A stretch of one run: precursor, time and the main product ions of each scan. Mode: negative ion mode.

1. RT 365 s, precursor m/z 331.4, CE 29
BEGIN PEAKS
313.4 [100]
314.3 [19]
331.4 [24]
END PEAKS

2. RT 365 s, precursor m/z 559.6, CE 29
BEGIN PEAKS
427.4 [100]
428.4 [31]
END PEAKS

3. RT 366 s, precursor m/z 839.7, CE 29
BEGIN PEAKS
559.4 [100]
560.4 [38]
561.4 [12]
562.5 [2]
577.3 [3]
837.6 [10]
END PEAKS

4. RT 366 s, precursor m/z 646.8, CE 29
BEGIN PEAKS
237.3 [7]
261.2 [2]
263.2 [25]
264.2 [4]
298.3 [2]
347.4 [11]
348.5 [2]
364.5 [38]
365.5 [61]
366.5 [16]
367.4 [5]
390.4 [100]
391.5 [28]
392.4 [9]
393.4 [2]
406.4 [19]
407.5 [4]
408.5 [2]
598.8 [15]
599.8 [6]
614.7 [35]
615.8 [17]
616.8 [79]
617.8 [35]
627.7 [91]
628.7 [51]
629.8 [18]
END PEAKS

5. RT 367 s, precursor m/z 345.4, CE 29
BEGIN PEAKS
313.4 [100]
314.3 [20]
331.3 [26]
332.3 [8]
END PEAKS

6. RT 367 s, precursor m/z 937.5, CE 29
BEGIN PEAKS
540.3 [9]
555.3 [100]
627.2 [6]
907.7 [96]
908.7 [9]
END PEAKS

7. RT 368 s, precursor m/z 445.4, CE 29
BEGIN PEAKS
191.0 [11]
295.4 [6]
313.4 [100]
314.4 [20]
331.3 [18]
332.4 [5]
415.4 [38]
416.5 [13]
427.4 [13]
428.5 [5]
END PEAKS

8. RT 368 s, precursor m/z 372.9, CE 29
BEGIN PEAKS
331.3 [3]
341.3 [100]
342.5 [9]
345.5 [2]
354.6 [6]
355.4 [12]
356.5 [6]
358.8 [4]
359.5 [26]
360.5 [4]
END PEAKS

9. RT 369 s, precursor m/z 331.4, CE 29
BEGIN PEAKS
313.2 [100]
314.2 [24]
331.2 [23]
END PEAKS

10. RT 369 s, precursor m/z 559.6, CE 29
BEGIN PEAKS
427.5 [100]
428.5 [30]
END PEAKS

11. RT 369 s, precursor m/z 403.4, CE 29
BEGIN PEAKS
148.9 [12]
313.3 [80]
314.4 [18]
331.4 [16]
332.4 [4]
387.2 [100]
388.3 [33]
END PEAKS

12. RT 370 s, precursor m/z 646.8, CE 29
BEGIN PEAKS
237.2 [6]
261.2 [3]
263.3 [20]
264.2 [3]
347.3 [12]
348.5 [3]
364.3 [37]
365.4 [56]
366.4 [16]
367.4 [5]
390.4 [100]
391.5 [25]
392.4 [12]
393.6 [3]
406.4 [17]
407.4 [7]
408.4 [3]
598.7 [14]
599.7 [6]
614.7 [34]
615.8 [21]
616.8 [74]
617.7 [34]
627.7 [100]
628.7 [58]
629.8 [19]
END PEAKS

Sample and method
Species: Nicotiana tabacum
Run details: material: leaf; method: LC-MS negative ion mode, Thermo LTQ; strain: White Burley
Project: M-CMV infected Nicotiana tabacum
